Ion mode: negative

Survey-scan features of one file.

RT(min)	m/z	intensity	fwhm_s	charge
5.37	94.029	2.5e6	4	-
5.37	231.124	1.9e6	2	-
5.37	800.504	1.3e6	3	1
5.37	791.362	1.2e6	3	1
5.38	307.073	6.3e6	3	1
5.38	531.283	5.1e6	2	1
5.38	166.050	9.5e5	4	-
5.39	642.282	5.3e6	4	1
5.40	903.462	1.8e6	2	1
5.40	315.193	1.8e6	7	-
5.40	124.040	2.6e6	3	-
5.40	269.093	2.3e6	2	1
5.40	485.241	1.9e6	10	-
5.40	607.346	1.8e6	4	1
5.40	471.282	1.5e6	3	-
5.40	286.166	1.3e6	3	-
5.40	278.140	1.0e6	2	-
5.40	584.346	9.2e5	2	-
5.41	649.321	2.6e6	2	1
5.41	641.367	1.4e6	2	-
5.41	713.436	1.0e6	3	-
5.41	409.210	8.9e5	2	-
5.42	349.141	2.2e6	4	1
5.42	453.272	1.7e6	5	1
5.42	277.021	1.2e6	3	-
5.42	509.262	9.8e5	5	-
5.42	446.276	8.9e5	3	-
5.43	715.414	2.2e6	2	1
5.43	266.151	1.7e6	2	-
5.43	798.450	1.2e6	2	1
5.43	525.256	1.1e6	5	-
5.43	502.219	9.1e5	2	-
5.44	414.249	4.1e6	3	1
5.44	337.132	3.1e6	7	1
5.44	511.277	2.1e6	3	-
5.44	556.278	1.8e6	2	1
5.44	729.431	1.4e6	2	1
5.44	399.108	9.5e5	6	-
5.44	526.278	5.3e6	4	1
5.44	293.049	2.7e6	4	1
